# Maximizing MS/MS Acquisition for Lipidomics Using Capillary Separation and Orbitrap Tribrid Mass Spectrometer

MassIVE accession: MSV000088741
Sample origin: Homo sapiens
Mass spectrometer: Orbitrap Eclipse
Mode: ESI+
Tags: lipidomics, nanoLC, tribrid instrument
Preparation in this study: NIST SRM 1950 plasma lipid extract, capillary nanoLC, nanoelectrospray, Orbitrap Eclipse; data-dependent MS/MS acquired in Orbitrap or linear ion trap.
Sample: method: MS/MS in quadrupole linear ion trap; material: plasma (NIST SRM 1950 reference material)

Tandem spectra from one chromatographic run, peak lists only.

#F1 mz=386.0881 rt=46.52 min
73.050 20
91.056 18
148.934 18
167.028 16
221.192 27
222.050 28
225.068 64
226.014 72
238.918 14
240.030 42
296.115 18
299.143 15
300.083 26
357.744 100

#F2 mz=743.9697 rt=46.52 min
399.758 14
400.821 15
412.792 56
426.729 8
427.831 34
454.788 40
470.028 9
496.817 39
510.948 7
511.813 66
525.912 20
538.880 100
578.882 18
620.841 89

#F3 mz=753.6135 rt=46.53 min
86.022 5
184.112 100
185.082 36
186.041 10
382.803 5
397.825 4
422.917 3
424.715 4
439.657 3
466.840 2
508.893 4
550.862 3
570.575 13
696.352 2

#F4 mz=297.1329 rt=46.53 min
54.906 23
57.024 19
68.962 9
73.030 28
80.978 15
91.086 28
93.114 8
97.029 8
225.018 33
225.958 15
227.003 100
228.956 11
281.027 14
282.928 15

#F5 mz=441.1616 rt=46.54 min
56.964 3
85.084 2
98.984 100
102.130 9
158.944 6
352.071 44
352.808 2
356.937 16
370.716 12
381.307 7
398.707 5

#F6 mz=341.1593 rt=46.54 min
54.960 17
56.957 16
71.043 9
72.923 87
74.986 4
81.070 7
84.954 3
91.015 77
95.079 4
97.084 3
99.022 100
109.051 6
324.855 12
325.221 13

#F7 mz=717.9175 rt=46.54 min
386.937 40
400.943 35
428.781 91
442.814 38
470.783 36
485.799 40
510.896 43
512.914 100
523.721 49
524.074 50
537.949 45
565.904 42
580.872 57
607.944 47

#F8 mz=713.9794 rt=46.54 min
354.788 40
382.744 55
397.698 29
424.669 41
424.977 36
439.761 33
466.739 49
467.110 27
509.021 100
512.866 28
540.957 35
576.779 30
577.211 33
604.187 22

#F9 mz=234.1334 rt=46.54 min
54.995 22
70.978 13
83.029 15
89.096 10
100.975 19
111.106 70
117.062 10
121.997 10
129.043 15
146.990 9
154.935 95
173.057 100
199.104 22
217.081 100

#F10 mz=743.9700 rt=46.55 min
88.088 32
183.963 46
286.267 100
386.885 14
414.684 29
429.819 14
471.798 21
499.039 30
513.749 21
540.814 67
580.814 25
621.922 15
622.529 18
622.982 65

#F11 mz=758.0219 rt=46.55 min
149.011 12
184.092 100
221.185 9
225.020 6
239.079 7
281.040 5
299.076 41
355.055 13
358.700 7
359.132 12
414.868 14
426.746 6
429.031 11
552.928 10

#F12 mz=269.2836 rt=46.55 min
54.926 26
56.942 6
68.959 4
71.057 3
81.048 4
83.116 4
95.122 3
97.056 4
99.001 100
125.136 2
241.102 2

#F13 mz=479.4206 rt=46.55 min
88.089 72
89.124 25
142.076 100
149.119 29
226.013 28
226.984 29
227.989 30
239.026 39
240.028 51
241.048 57
297.098 26
299.970 33
371.187 31
372.146 72

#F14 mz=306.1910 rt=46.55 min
54.897 9
56.939 8
71.044 5
73.076 10
99.076 100
107.080 6
111.042 8
113.005 9
163.897 4
169.804 5
218.147 8
226.144 6
263.116 6
264.125 5

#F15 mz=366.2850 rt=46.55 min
56.998 86
58.912 60
70.880 26
81.027 15
82.923 23
88.048 100
97.075 27
101.051 64
102.049 27
109.097 21
117.011 26
141.995 18
324.068 20
348.207 19

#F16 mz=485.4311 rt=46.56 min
59.009 100
88.103 6
102.122 51
202.076 15
284.170 12
324.036 6
337.099 7
356.740 7
357.707 36
373.378 13
373.892 15
401.736 26
456.155 6
467.274 11

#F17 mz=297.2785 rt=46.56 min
54.933 26
57.027 29
69.024 15
70.988 10
73.057 24
81.063 17
82.972 11
91.008 19
225.164 35
226.101 18
227.033 100
229.030 15
280.982 16
282.965 15

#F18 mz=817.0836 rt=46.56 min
121.159 9
184.056 100
184.984 22
225.269 11
398.798 13
479.064 10
499.588 10
509.165 9
511.391 10
524.929 10
620.942 12
634.841 9
780.685 9
793.737 13

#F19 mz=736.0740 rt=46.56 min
74.035 28
88.034 11
102.092 100
425.715 10
467.812 9
482.714 7
509.706 12
510.025 6
524.833 13
536.807 11
552.043 18
615.821 6
618.702 12
657.920 16

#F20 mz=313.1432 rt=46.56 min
54.891 40
57.013 33
71.087 30
81.004 33
91.009 52
91.981 32
93.035 27
121.095 53
139.097 100
149.047 49
150.060 26
185.077 29
203.113 95
226.138 40

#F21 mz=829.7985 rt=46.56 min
71.046 2
81.057 3
95.052 4
109.027 5
123.144 3
184.090 15
225.156 4
272.262 3
299.015 2
523.498 39
570.601 100
646.460 4

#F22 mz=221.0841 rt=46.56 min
69.046 5
73.009 22
74.001 4
75.053 11
91.122 24
93.004 11
94.986 4
121.100 7
135.025 3
149.031 100
163.074 4
177.010 4
181.055 3
209.016 15

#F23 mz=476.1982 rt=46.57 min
88.109 96
142.111 85
149.123 60
149.992 57
167.071 63
222.085 66
223.948 47
226.000 50
227.060 59
240.036 70
241.043 64
301.009 54
302.089 92
372.110 100

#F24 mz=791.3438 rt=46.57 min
95.091 5
102.067 22
124.963 4
142.179 5
184.018 100
368.114 9
400.741 5
427.841 4
430.863 5
519.485 6
651.656 7
671.152 4
775.469 22
775.878 4

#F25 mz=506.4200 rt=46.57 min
73.983 8
84.954 4
86.050 3
88.088 100
149.142 5
151.087 4
184.177 4
225.027 4
234.165 3
302.191 3
325.917 3
377.279 4
406.132 3
488.142 3

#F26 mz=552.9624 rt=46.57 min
221.156 2
222.065 3
225.044 2
226.060 2
239.135 4
241.103 3
356.779 33
383.670 4
384.087 4
384.781 100
425.729 2
426.786 70
468.906 43
510.989 17

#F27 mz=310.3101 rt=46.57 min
56.929 27
58.988 87
59.887 15
68.999 19
83.117 24
85.073 12
97.081 30
101.018 100
111.119 11
114.137 11
149.185 11
163.178 12
250.195 13
265.225 13

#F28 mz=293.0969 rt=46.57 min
56.970 7
58.961 7
69.030 6
95.134 7
101.037 100
109.129 5
122.967 94
135.109 5
145.029 5
148.941 14
197.100 11
237.080 8
251.107 6
275.165 6

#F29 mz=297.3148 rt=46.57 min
54.956 23
57.001 21
69.071 10
72.970 22
81.048 19
83.019 12
91.018 22
97.011 12
225.067 31
226.082 14
227.062 100
228.859 14
280.998 13
282.965 15

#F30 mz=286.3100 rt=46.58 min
54.893 22
56.948 100
70.934 32
84.986 28
96.895 30
98.971 45
124.989 31
142.032 23
144.951 25
171.140 26
201.128 22
243.783 20
269.260 25
270.002 46

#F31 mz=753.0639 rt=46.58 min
85.020 4
183.986 100
426.733 5
441.011 5
468.996 17
482.877 5
483.873 9
490.714 5
551.949 6
553.015 11
572.880 5
632.975 7
650.232 6
735.670 5

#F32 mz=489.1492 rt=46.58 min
74.029 29
91.046 30
105.010 100
123.113 93
319.296 32
376.662 23
400.751 42
401.143 43
410.921 30
411.283 43
418.839 77
419.207 25
429.165 21
471.262 26

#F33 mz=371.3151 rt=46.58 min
73.028 73
91.007 95
93.047 17
111.036 31
129.147 46
149.064 32
270.999 19
284.757 24
285.105 36
285.863 25
286.962 100
355.076 43
356.950 43
359.792 62

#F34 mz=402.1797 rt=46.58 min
99.085 100
100.058 34
149.061 21
171.135 25
221.024 37
222.062 59
225.099 71
226.102 76
239.127 52
239.989 47
295.033 23
296.130 63
300.091 31
314.091 24

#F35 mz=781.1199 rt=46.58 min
88.068 100
147.037 14
184.120 37
383.770 7
468.185 6
509.898 11
524.972 12
551.992 48
583.995 6
584.319 8
587.868 7
598.316 21
598.911 6
722.511 15

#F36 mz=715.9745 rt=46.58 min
356.711 39
384.760 97
426.783 90
441.715 36
468.893 74
483.759 43
510.953 100
514.671 24
514.992 26
542.673 22
543.122 26
578.945 44
592.084 24
606.038 36

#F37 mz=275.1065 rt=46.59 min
57.073 33
71.086 13
81.037 19
95.100 15
105.038 100
123.066 29
145.103 21
149.068 14
163.087 11
197.055 57
229.102 17
233.137 17
247.148 12
257.295 46

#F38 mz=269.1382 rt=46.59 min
54.974 32
56.977 30
57.938 13
70.984 19
95.069 9
99.002 100
100.013 56
133.106 6
158.119 20
186.061 10
210.024 6
213.993 7
228.025 15
252.219 9

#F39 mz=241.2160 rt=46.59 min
54.903 53
56.986 100
69.041 77
70.945 43
73.023 29
81.062 41
83.014 69
92.991 33
95.031 47
97.062 53
105.002 54
113.936 25
159.114 23
223.088 85

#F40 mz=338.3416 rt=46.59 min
56.967 100
68.968 32
83.059 42
95.092 34
97.106 41
100.136 46
182.099 32
209.134 33
210.055 60
213.102 56
221.038 40
227.048 50
249.202 50
267.068 71

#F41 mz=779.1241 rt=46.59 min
88.113 100
429.827 28
440.875 35
443.921 32
470.737 38
471.900 29
482.972 32
508.123 30
512.933 45
513.837 43
516.709 32
545.614 29
545.916 38
580.530 30

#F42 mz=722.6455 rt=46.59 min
74.056 100
88.114 26
102.097 6
133.089 7
146.987 13
180.063 7
183.781 6
184.146 5
551.424 9
576.640 6
598.588 20
633.777 5
704.380 6
704.895 8

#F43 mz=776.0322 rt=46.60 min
384.663 71
400.809 26
426.764 73
441.776 35
468.791 59
483.874 41
510.918 100
514.840 63
542.938 70
564.965 24
578.933 46
592.061 26
605.953 31
716.104 71

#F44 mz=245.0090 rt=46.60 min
54.944 80
56.986 25
83.085 61
84.054 38
98.982 48
119.017 47
121.088 24
135.056 26
144.988 40
160.911 83
162.918 100
189.023 31
216.888 31
227.013 26

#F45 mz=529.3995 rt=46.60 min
85.040 7
86.090 8
88.084 4
103.141 33
104.104 77
184.110 100
284.145 3
341.334 2
349.329 2
366.784 3
411.031 3
476.393 2
511.415 22
512.746 3

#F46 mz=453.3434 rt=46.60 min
102.125 4
147.052 2
164.941 2
209.094 8
210.042 8
226.100 2
336.185 10
383.146 2
411.080 2
417.309 5
425.107 2
435.391 32
436.018 2
453.341 100

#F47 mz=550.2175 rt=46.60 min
221.083 4
222.185 5
227.040 3
239.123 6
240.056 8
241.008 5
242.061 5
297.192 4
356.748 35
383.805 5
384.735 100
426.801 60
468.926 40
510.988 14

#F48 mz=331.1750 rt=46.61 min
54.981 7
57.040 9
71.036 7
81.048 13
85.103 6
90.980 8
92.039 6
98.939 100
149.997 7
161.152 6
228.949 8
271.098 9
313.330 16
331.175 25

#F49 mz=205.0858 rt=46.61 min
54.998 27
57.032 48
108.042 28
114.996 25
118.956 37
120.940 26
132.989 54
149.124 41
149.891 100
159.878 48
163.843 26
164.931 23
177.966 94
188.130 29

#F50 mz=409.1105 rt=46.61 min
56.956 20
80.989 11
83.067 14
97.085 17
100.987 15
111.039 9
215.095 11
228.882 77
229.203 17
270.999 100
289.111 10
349.146 20
352.890 42
382.770 10

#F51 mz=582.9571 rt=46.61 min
354.675 21
355.031 11
382.078 4
382.747 100
396.705 4
398.011 7
398.862 7
424.887 83
439.793 7
466.680 25
466.991 27
467.316 4
509.010 36
550.978 18

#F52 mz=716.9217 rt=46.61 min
384.803 43
385.718 62
427.875 90
442.877 26
468.916 31
469.668 43
483.864 27
494.852 26
511.885 100
515.832 45
543.791 67
579.958 88
592.906 40
606.988 96

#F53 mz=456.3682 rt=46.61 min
58.946 5
70.939 4
74.025 18
81.036 4
88.106 10
102.129 100
122.122 3
231.138 5
283.211 4
306.225 4
334.734 5
387.058 5
400.265 4
438.160 8

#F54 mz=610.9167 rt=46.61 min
221.161 22
222.080 12
238.967 17
240.081 25
299.220 14
300.033 14
355.044 55
356.092 100
384.769 12
419.744 16
426.665 16
468.653 13
510.842 14
514.851 16

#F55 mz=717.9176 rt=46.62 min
88.070 56
184.136 100
356.974 59
384.750 60
426.750 38
429.774 37
471.807 54
483.864 47
512.471 43
528.727 43
552.830 91
553.941 54
609.240 42
658.482 64

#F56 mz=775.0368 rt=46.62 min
184.145 5
314.307 63
315.316 100
383.698 6
425.804 8
467.780 16
482.812 7
509.941 23
513.834 19
541.700 7
577.921 14
591.009 5
604.787 7
715.038 7

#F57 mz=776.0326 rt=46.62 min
149.091 22
358.930 30
386.672 25
401.819 20
428.948 37
443.739 25
471.038 57
485.675 25
513.028 100
516.821 56
544.968 41
580.888 42
607.944 34
718.016 64

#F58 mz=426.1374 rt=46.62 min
56.998 4
58.961 4
87.953 4
100.109 4
101.093 13
102.095 6
184.080 4
228.980 22
270.966 28
349.001 10
355.722 100
369.741 5
384.094 13
385.756 5

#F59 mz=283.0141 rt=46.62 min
54.892 11
56.973 3
69.045 2
142.105 100

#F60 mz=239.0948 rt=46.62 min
57.030 30
73.051 22
83.086 12
91.064 19
92.089 31
95.046 11
97.016 14
141.992 16
147.822 12
156.194 11
158.056 16
180.010 12
195.092 19
222.062 100

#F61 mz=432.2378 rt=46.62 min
73.017 5
73.931 7
82.990 4
98.969 5
102.073 10
111.058 4
119.092 100
135.126 35
158.994 4
280.976 5
360.063 5
361.916 11
397.486 5
414.030 5

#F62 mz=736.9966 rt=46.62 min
74.076 18
88.065 62
356.713 20
384.898 17
399.796 18
400.749 16
426.715 36
468.774 32
511.021 39
552.045 24
552.920 100
584.862 17
619.873 50
658.848 38

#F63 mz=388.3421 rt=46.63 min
57.011 15
71.034 25
91.070 8
101.024 30
102.112 9
111.014 60
129.043 100
146.985 52
224.967 10
226.038 8
227.044 14
284.987 10
354.943 13
360.706 14

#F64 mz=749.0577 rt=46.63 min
74.037 9
88.100 100
184.133 7
194.077 5
468.671 8
495.320 5
511.013 8
518.756 11
524.925 6
563.082 6
625.529 13
626.277 7
685.231 12
694.724 5

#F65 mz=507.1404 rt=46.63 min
102.060 13
123.013 100
123.986 58
353.703 39
354.198 13
367.783 26
381.429 37
381.885 87
383.375 13
395.764 21
412.115 40
423.436 16
423.896 45
465.985 19

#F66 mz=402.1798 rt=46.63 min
56.971 63
71.004 76
148.848 57
149.165 55
224.984 51
226.041 56
227.065 88
227.961 52
238.966 51
240.041 66
241.143 58
242.153 78
298.013 100
363.214 46

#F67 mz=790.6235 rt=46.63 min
85.029 4
85.955 5
86.939 5
133.144 3
142.147 8
184.091 100
185.046 23
186.070 16
424.980 3
493.462 3
525.253 3
607.831 3
649.411 5
731.474 12

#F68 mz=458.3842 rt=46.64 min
74.094 32
88.077 71
108.994 21
127.139 78
153.048 15
181.129 42
184.965 28
199.121 24
203.091 32
308.271 100
339.028 20
388.047 14
409.004 15
458.379 45

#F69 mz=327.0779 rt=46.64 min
56.992 8
69.033 6
71.031 4
73.077 5
90.066 4
91.067 7
99.026 24
102.013 4
221.090 82
225.059 37
228.962 4
239.128 100
244.028 5
265.224 6

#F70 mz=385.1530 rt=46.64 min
73.033 19
148.949 23
221.123 15
221.976 16
223.090 24
225.026 66
226.030 19
226.986 100
229.014 21
238.997 29
240.993 42
298.963 26
300.919 23
358.659 20

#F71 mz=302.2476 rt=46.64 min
54.926 11
56.960 7
81.015 6
85.015 5
98.998 100
102.104 9
107.021 4
109.087 4
123.066 8
126.886 4
141.055 7
162.984 4
212.961 8
284.086 5

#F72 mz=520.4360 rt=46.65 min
74.067 5
88.084 25
102.097 100
104.108 41
133.119 4
149.006 5
159.034 14
159.932 6
184.040 60
299.237 4
300.058 7
370.962 4
383.144 6
502.343 14

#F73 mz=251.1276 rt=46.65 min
56.890 15
58.996 100
95.035 13
98.945 26
109.109 4
120.009 9
121.020 4
134.991 5
149.021 26
152.864 6
163.025 7
191.074 5
209.111 4
233.122 11

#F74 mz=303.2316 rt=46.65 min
56.962 56
81.024 68
95.123 80
99.049 100
100.025 60
102.137 47
106.989 37
109.132 43
121.043 39
123.055 42
133.136 34
135.056 79
149.029 39
285.197 63

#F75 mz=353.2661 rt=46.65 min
57.027 84
68.974 16
71.056 26
81.117 27
95.020 36
99.062 100
100.095 31
100.998 24
119.077 19
135.160 15
149.062 21
177.166 19
265.224 16
293.212 24

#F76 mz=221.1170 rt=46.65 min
56.948 8
72.967 99
74.059 60
87.065 10
88.122 10
91.040 100
92.020 58
92.953 6
96.092 6
166.019 7
176.085 5
180.015 8
193.932 6
207.923 12

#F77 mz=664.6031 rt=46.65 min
369.358 17
429.697 17
456.493 17
471.732 29
495.309 55
496.213 95
498.853 58
513.907 55
540.959 70
551.375 18
552.338 100
608.376 39
622.741 20
623.059 20

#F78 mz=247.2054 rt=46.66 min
56.933 38
66.961 27
69.017 58
80.935 29
92.970 41
95.071 32
96.957 31
107.082 28
121.044 31
135.166 100
149.053 45
177.083 30
201.118 28
229.128 51

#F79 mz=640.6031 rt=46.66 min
95.105 14
101.960 35
146.939 29
184.054 18
339.336 13
369.237 100
392.167 18
397.792 15
464.247 13
513.379 14
540.531 23
569.456 13
605.606 16
622.629 29

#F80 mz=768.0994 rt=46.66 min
74.084 26
102.060 14
183.985 100
286.085 10
356.809 15
367.190 9
458.383 11
468.940 11
510.695 10
526.028 10
544.080 8
552.890 36
584.784 17
652.996 9

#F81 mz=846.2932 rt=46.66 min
149.040 33
167.091 22
183.955 39
221.183 73
225.058 99
239.044 100
286.241 32
295.136 81
298.907 47
299.224 46
547.507 43
573.360 27
575.673 23
662.717 22

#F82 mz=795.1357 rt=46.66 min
102.126 100
103.049 6
123.117 7
183.955 19
184.889 5
467.933 5
476.368 5
482.944 7
485.203 4
523.590 5
524.817 8
551.910 17
552.813 10
584.078 8

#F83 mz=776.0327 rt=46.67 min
358.703 40
428.770 41
471.939 44
487.026 39
497.924 43
516.787 57
518.306 41
539.891 52
545.874 68
554.998 56
555.737 39
581.820 99
628.212 39
719.052 100

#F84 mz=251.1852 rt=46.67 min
56.966 54
58.911 90
59.977 33
98.870 21
100.916 29
102.050 20
148.949 14
191.152 19
192.076 17
196.151 58
224.144 15
234.135 52
235.055 100
242.099 17

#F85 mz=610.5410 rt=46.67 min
72.999 12
88.052 16
221.131 13
228.152 10
239.141 26
284.889 41
299.038 29
313.354 14
337.343 10
339.320 12
355.041 100
415.039 10
426.907 11
575.602 18

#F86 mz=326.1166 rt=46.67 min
59.020 25
70.983 7
87.893 6
89.077 12
95.021 5
116.988 8
121.093 13
142.029 5
183.064 7
241.968 100
253.047 5
266.132 4
283.958 7
284.275 11

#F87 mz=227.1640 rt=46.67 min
54.959 100
56.994 3
69.007 3
71.079 2
72.955 20
83.089 48
97.061 2
109.043 2
121.005 3
209.027 4

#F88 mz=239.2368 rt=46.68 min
44.947 28
57.033 27
72.980 37
80.932 12
89.015 23
91.077 56
94.973 15
102.105 14
105.099 34
123.157 15
163.014 11
165.073 10
179.011 9
221.129 100

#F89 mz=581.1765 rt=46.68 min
197.075 14
198.217 6
353.786 26
381.787 100
396.966 10
411.264 14
412.071 25
412.445 8
423.833 48
465.766 29
466.101 21
507.896 26
522.771 6
549.869 10

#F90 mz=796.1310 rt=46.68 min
103.048 17
132.975 12
184.021 97
426.699 19
468.793 14
483.685 28
510.671 14
511.088 16
525.755 33
526.414 12
553.104 100
585.023 73
588.925 14
652.759 13

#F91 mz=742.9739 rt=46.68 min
184.118 42
411.730 37
426.755 32
453.550 36
468.772 30
482.909 21
483.663 19
495.905 72
510.782 100
524.901 21
537.880 68
577.837 17
619.885 75
620.484 20
